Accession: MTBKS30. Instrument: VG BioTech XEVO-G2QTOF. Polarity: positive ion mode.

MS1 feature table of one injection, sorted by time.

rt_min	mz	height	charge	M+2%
3.17	182.985	3.6e2	-	-
3.17	579.173	4.0e2	-	-
3.18	147.044	1.0e3	-	-
3.18	227.164	6.0e2	1	-
3.18	579.252	8.6e2	1	-
3.18	303.104	6.6e2	-	-
3.18	693.193	4.4e2	-	-
3.18	175.149	3.6e2	-	-
3.18	607.142	4.9e2	1	-
3.18	401.170	3.8e2	-	-
3.19	325.071	9.9e2	-	-
3.19	209.153	9.2e2	-	-
3.19	343.076	5.1e2	-	-
3.19	608.153	3.8e2	-	-
3.19	675.195	4.3e2	1	-
3.20	642.169	7.0e2	-	-
3.20	535.144	8.6e2	-	-
3.20	710.210	4.3e2	-	-
3.20	127.074	3.6e2	-	-
3.20	443.220	6.9e2	-	-
3.20	181.086	3.7e2	-	-
3.20	219.100	6.3e2	-	-
3.20	303.096	3.9e2	-	-
3.20	643.176	3.8e2	-	-
3.21	607.153	3.8e2	-	-
3.21	693.201	3.6e2	-	-
3.21	209.117	7.9e2	-	-
3.21	710.195	4.0e2	-	-
3.21	693.216	3.8e2	-	-
3.21	685.241	3.7e2	-	-
3.21	177.056	4.7e2	-	-
3.22	440.150	4.9e2	-	-
3.22	517.146	4.0e2	1	-
3.22	443.213	4.3e2	-	-
3.22	189.127	4.0e2	-	-
3.23	422.136	3.5e2	-	-
3.23	209.152	4.7e2	-	-
3.23	110.021	4.3e2	-	-
3.23	130.965	4.2e2	-	-
3.23	685.235	4.3e2	-	-
3.23	707.183	4.2e2	-	-
3.24	535.135	3.9e2	-	-
3.24	209.149	5.8e2	-	-
3.24	515.112	4.0e2	-	-
3.24	499.140	3.9e2	-	-
3.24	208.141	6.0e2	-	-
3.24	209.156	5.2e2	-	-
3.25	595.180	4.1e2	-	-
3.25	189.126	3.7e2	-	-
3.25	595.165	3.6e2	-	-
3.25	213.076	5.1e2	-	-
3.25	314.147	4.2e2	-	-
3.25	130.968	3.9e2	-	-
3.26	369.118	6.3e2	-	-
3.26	457.084	3.9e2	-	-
3.26	97.029	4.3e2	-	-
3.26	595.158	3.6e2	-	-
3.26	421.190	7.9e2	-	-
3.26	449.224	4.1e2	-	-
3.26	356.098	4.1e2	-	-
3.26	425.142	3.6e2	-	-
3.27	259.082	6.1e2	-	-
3.27	356.113	3.6e2	-	-
3.27	307.098	4.7e2	-	-
3.27	457.076	4.5e2	-	-
3.27	375.145	4.2e2	-	-
3.27	163.060	3.6e2	-	-
3.28	456.072	8.8e2	-	-
3.28	145.049	5.8e2	-	-
3.28	110.020	3.6e2	-	-
3.28	594.254	7.6e2	1	-
3.28	442.119	6.5e2	-	-
3.28	127.039	4.4e2	-	-
3.28	443.110	3.7e2	-	-
3.28	343.078	4.0e2	-	-
3.28	443.117	3.9e2	-	-
3.28	425.132	4.5e2	-	-
3.28	147.117	4.4e2	-	-
3.28	326.141	3.5e2	-	-
3.28	158.961	9.4e2	-	-
3.28	478.150	6.2e2	-	-
3.29	206.084	4.1e2	-	-
3.29	448.229	5.4e2	-	-
3.29	405.169	4.9e2	-	-
3.29	207.100	3.9e2	-	-
3.29	191.143	3.6e2	-	-
3.29	273.186	3.5e2	-	-
3.30	474.177	5.4e2	-	-
3.30	130.966	3.9e2	-	-
3.30	478.150	7.0e2	2	-
3.30	345.130	3.6e2	-	-
3.30	326.147	4.6e2	-	-
3.30	356.104	4.5e2	-	-
3.30	182.080	6.1e2	-	-
3.30	169.122	4.1e2	-	-
3.31	709.230	3.9e2	-	-
3.31	369.114	3.8e2	-	-
3.31	423.179	8.9e2	1	-
3.31	594.246	4.3e2	-	-
3.31	206.079	4.2e2	-	-
3.31	147.044	7.7e2	-	-
3.31	245.095	4.6e2	-	-
3.31	314.106	4.4e2	-	-
3.31	133.064	1.0e3	-	-
3.31	290.083	6.0e2	-	-
3.31	271.073	4.9e2	-	-
3.31	709.189	5.2e2	-	-
3.31	597.171	5.1e2	-	-
3.32	227.126	3.8e2	-	-
3.32	474.188	3.6e2	-	-
3.32	474.172	6.2e2	-	-
3.32	537.208	5.7e2	-	-
3.32	359.169	4.8e2	-	-
3.32	165.054	4.2e2	-	-
3.32	344.150	4.0e2	-	-
3.32	331.130	3.9e2	-	-
3.32	537.213	5.1e2	-	-
3.32	197.081	4.9e2	-	-
3.32	163.114	4.2e2	-	-
3.32	343.177	5.6e2	-	-
3.32	164.039	4.7e2	-	-
3.32	325.136	7.2e2	-	-
3.32	178.061	4.2e2	-	-
3.33	709.202	4.8e2	-	-
3.33	163.111	4.5e2	-	-
3.33	181.123	3.6e2	-	-
3.33	194.090	6.0e2	-	-
3.33	594.263	3.5e2	-	-
3.34	199.133	4.1e2	-	-
3.34	695.221	4.8e2	-	-
3.34	372.145	4.4e2	-	-
3.34	481.180	8.1e2	-	-
3.34	178.058	7.0e2	-	-
3.34	386.126	4.7e2	-	-
3.34	693.214	1.1e3	-	-
3.34	209.072	6.0e2	-	-
3.34	495.245	4.5e2	-	-
3.34	387.134	3.8e2	-	-
3.34	440.038	3.7e2	-	-
3.35	191.141	4.9e2	-	-
3.35	243.078	3.8e2	-	-
3.35	224.068	7.5e2	-	-
3.35	227.127	5.1e2	-	-
3.35	343.173	3.8e2	-	-
3.35	271.072	9.1e2	-	-
3.35	181.122	3.6e2	-	-
3.36	179.108	7.1e2	-	-
3.36	579.264	1.1e3	1	-
3.36	179.104	5.2e2	-	-
3.36	203.082	4.2e2	-	-
3.36	693.195	5.3e2	-	-
3.36	175.087	4.8e2	-	-
3.36	596.166	4.2e2	-	-
3.36	173.132	1.1e3	-	-
3.36	709.199	5.9e2	1	-
3.36	697.150	5.7e2	-	-
3.36	157.076	6.0e2	-	-
3.36	178.054	4.5e2	-	-
3.36	209.118	3.9e2	-	-
3.37	415.136	3.9e2	-	-
3.38	697.172	4.1e2	-	-
3.38	158.056	3.7e2	-	-
3.38	579.257	5.6e2	-	-
3.38	110.019	4.1e2	-	-
3.38	408.010	4.0e2	-	-
3.38	197.112	5.4e2	-	-
3.38	427.172	4.0e2	-	-
3.38	111.043	3.6e2	-	-
3.38	133.101	4.3e2	-	-
3.39	391.030	7.9e2	-	-
3.39	394.061	6.2e2	-	-
3.39	470.648	5.0e2	-	-
3.39	1117.189	4.1e2	1	-
3.39	559.609	6.7e2	-	-
3.39	661.207	4.8e2	-	-
3.39	180.038	8.0e2	-	-
3.39	227.165	5.4e2	-	-
3.39	207.138	5.4e2	-	-
3.39	129.054	5.4e2	-	-
3.39	470.151	9.3e2	-	-
3.39	659.168	8.3e2	1	81
3.39	145.028	7.3e2	-	-
3.39	271.065	5.4e2	-	-
3.39	648.206	4.2e2	-	-
3.39	660.172	3.5e2	-	-
3.39	661.186	1.1e3	1	-
3.39	543.128	6.1e2	2	-
3.39	551.119	4.8e2	-	-
3.40	492.143	3.9e2	-	-
3.40	213.169	3.6e2	-	-
3.40	303.100	9.2e2	-	-
3.40	761.104	4.7e2	-	-
3.40	391.147	4.7e2	-	-
3.40	1116.205	5.7e2	1	-
3.40	210.157	5.7e2	-	-
3.40	763.110	5.3e2	-	-
3.40	647.696	3.8e2	-	-
3.40	165.044	1.1e3	-	-
3.40	398.142	1.0e3	-	-
3.40	760.093	5.1e2	-	-
3.40	377.082	4.2e2	-	-
3.40	636.244	3.7e2	-	-
3.40	157.048	9.1e2	-	-
3.40	175.059	7.3e2	-	-
3.40	647.206	5.8e2	-	-
3.40	401.163	4.8e2	-	-
3.40	337.090	3.5e2	-	-
3.41	652.244	8.2e2	-	-
3.41	271.071	4.4e2	-	-
3.41	762.104	6.9e2	-	-
3.41	492.150	4.9e2	-	-
3.41	470.660	3.8e2	-	-
3.41	139.038	6.3e2	-	-
3.41	147.117	4.1e2	-	-
3.41	227.162	4.3e2	-	-
3.41	425.079	4.7e2	-	-
3.41	693.202	3.8e2	-	-
3.42	370.106	7.9e2	-	-
3.42	743.203	4.4e2	-	-
3.42	372.130	3.8e2	-	-
3.42	449.032	7.5e2	-	-
3.42	370.119	5.9e2	-	-
3.42	760.105	3.8e2	-	-
3.43	504.183	6.7e2	-	-
3.43	308.090	3.9e2	-	-
3.43	470.157	3.5e2	-	-
3.43	490.167	4.6e2	-	-
3.43	290.083	4.8e2	-	-
3.43	425.085	4.7e2	-	-
3.43	147.044	4.5e2	-	-
3.43	693.216	4.1e2	-	-
3.44	329.120	4.1e2	-	-
3.44	470.151	4.4e2	2	-
3.44	506.207	4.9e2	-	-
3.44	195.067	5.7e2	-	-
3.44	341.138	4.7e2	-	-
3.44	179.072	3.5e2	-	-
3.45	341.144	3.5e2	-	-
3.45	388.197	5.2e2	-	-
3.45	154.086	3.8e2	-	-
3.46	480.145	3.5e2	-	-
3.46	480.154	4.3e2	-	-
3.46	145.104	3.6e2	-	-
3.46	123.117	6.3e2	-	-
3.46	137.097	5.3e2	-	-
3.46	451.159	4.6e2	-	-
3.46	145.101	4.4e2	-	-
3.46	409.187	3.7e2	-	-
3.46	325.077	6.6e2	-	-
3.46	136.120	5.8e2	-	-
3.46	370.135	4.8e2	-	-
3.47	451.155	5.4e2	1	-
3.47	370.194	3.6e2	-	-
3.47	430.228	6.8e2	-	-
3.47	162.137	6.2e2	-	-
3.47	826.304	3.6e2	-	-
3.47	171.116	4.2e2	-	-
3.47	151.148	9.0e2	-	-
3.47	173.131	4.1e2	-	-
3.47	441.117	3.9e2	-	-
3.47	827.313	3.6e2	-	-
3.48	119.085	9.5e2	-	-
3.48	440.114	6.0e2	-	-
3.48	607.260	4.0e2	-	-
3.48	773.393	7.0e2	-	-
3.48	85.065	5.7e2	-	-
3.48	451.160	4.9e2	-	-
3.48	151.076	4.5e2	-	-
3.48	179.035	3.9e2	-	-
3.48	211.132	3.7e2	-	-
3.48	121.100	5.6e2	-	-
3.48	370.130	6.6e2	-	-
3.48	123.114	4.6e2	-	-
3.48	597.171	4.4e2	-	-
3.48	451.144	3.5e2	-	-
3.48	426.159	7.0e2	-	-
3.48	173.133	5.6e2	-	-
3.48	233.079	3.9e2	-	-
3.49	107.085	5.4e2	-	-
3.49	226.148	5.4e2	-	-
3.49	613.178	4.7e2	-	-
3.49	427.156	3.9e2	-	-
3.49	499.179	3.6e2	-	-
3.49	325.070	4.9e2	-	-
3.49	165.091	4.9e2	-	-
3.49	578.261	4.8e2	-	-
3.49	535.144	3.5e2	-	-
3.49	226.151	6.6e2	-	-
3.49	137.095	6.3e2	-	-
3.49	597.184	4.2e2	-	-
3.49	370.136	3.9e2	-	-
3.49	549.256	3.8e2	-	-
3.50	668.245	4.9e2	-	-
3.50	459.204	7.2e2	-	-
3.50	150.102	3.5e2	-	-
3.50	289.086	4.0e2	-	-
3.51	340.110	4.1e2	-	-
3.51	131.084	7.8e2	-	-
3.51	233.084	7.6e2	-	-
3.51	499.193	6.3e2	-	-
3.51	709.199	3.9e2	-	-
3.51	459.197	3.8e2	-	-
3.51	148.047	8.3e2	-	-
3.51	177.051	3.7e2	-	-
3.52	289.081	5.8e2	-	-
3.52	377.067	3.7e2	-	-
3.52	596.160	9.6e2	-	-
3.52	325.113	4.8e2	-	-
3.52	604.251	3.9e2	-	-
3.52	483.202	3.8e2	-	-
3.52	463.157	9.1e2	1	-
3.52	668.237	8.3e2	-	-
3.52	463.167	6.5e2	-	-
3.52	355.098	6.3e2	-	-
3.52	474.172	6.2e2	-	-
3.52	442.225	7.3e2	1	-
3.52	371.147	7.2e2	1	-
3.52	263.151	4.0e2	-	-
3.53	478.114	6.0e2	-	-
3.53	319.045	4.5e2	-	-
3.53	670.245	4.4e2	-	-
3.53	145.049	4.4e2	-	-
3.53	465.161	3.7e2	-	-
3.53	307.093	4.5e2	-	-
3.53	340.113	3.8e2	-	-
3.53	645.149	9.8e2	-	-
3.54	645.143	9.6e2	-	-
3.54	668.233	6.3e2	-	-
3.54	273.075	5.7e2	-	-
3.54	289.079	5.6e2	-	-
3.54	133.099	4.7e2	-	-
3.54	360.172	4.9e2	-	-
3.54	646.146	3.8e2	-	-
3.55	782.303	4.5e2	-	-
3.55	549.245	3.6e2	-	-
3.55	191.142	8.1e2	-	-
3.55	198.119	6.6e2	-	-
3.55	173.130	6.4e2	-	-
3.55	179.108	4.6e2	-	-
3.55	668.227	4.1e2	-	-
3.55	347.125	4.5e2	-	-
3.56	207.068	5.4e2	-	-
3.56	645.152	4.6e2	-	-
3.56	355.104	7.1e2	-	-
3.56	782.297	4.1e2	-	-
3.56	627.159	8.8e2	-	-
3.56	173.132	8.4e2	-	-
3.56	130.966	3.6e2	-	-
3.57	205.123	5.2e2	-	-
3.57	330.132	7.0e2	-	-
3.57	709.205	5.0e2	-	-
3.57	293.107	3.5e2	-	-
3.57	181.048	5.4e2	-	-
3.57	465.101	4.9e2	-	-
3.57	369.112	3.5e2	-	-
3.58	164.042	8.1e2	-	-
3.58	626.183	4.4e2	-	-
3.58	293.101	4.4e2	-	-
3.58	627.171	8.1e2	-	-
3.59	177.053	4.3e2	-	-
3.59	419.166	7.1e2	-	-
3.59	525.190	5.2e2	-	-
3.59	307.094	3.5e2	-	-
3.60	236.181	6.1e2	-	-
3.60	235.096	9.4e2	-	-
3.60	383.148	8.5e2	-	-
3.60	504.267	8.4e2	-	-
3.60	788.328	5.0e2	-	-
3.60	206.089	4.6e2	-	-
3.60	163.132	3.6e2	-	-
3.60	173.059	6.6e2	-	-
3.60	155.106	4.0e2	-	-
3.60	355.100	6.5e2	-	-
3.60	625.181	7.5e2	-	-
3.60	289.084	9.4e2	-	-
3.60	504.186	7.0e2	1	-
3.60	217.085	5.3e2	-	-
3.60	147.043	5.2e2	-	-
3.60	227.163	4.6e2	-	-
3.61	342.130	7.4e2	-	-
3.61	760.302	5.5e2	-	-
3.61	369.138	4.0e2	-	-
3.61	223.131	3.7e2	-	-
3.61	330.109	7.6e2	-	-
3.61	725.252	6.9e2	1	35
3.61	206.093	3.5e2	-	-
3.61	186.956	4.1e2	-	-
3.62	177.056	3.6e2	-	-
3.62	788.330	3.6e2	-	-
3.62	781.238	6.0e2	-	-
3.62	217.090	3.6e2	-	-
3.62	409.123	4.8e2	-	-
3.63	449.104	4.3e2	-	-
3.63	330.115	4.3e2	-	-
3.63	129.127	3.9e2	-	-
3.64	224.165	5.9e2	-	-
3.64	620.249	5.9e2	-	-
3.64	355.103	5.4e2	-	-
3.64	223.129	4.2e2	-	-
3.64	391.073	8.6e2	-	-
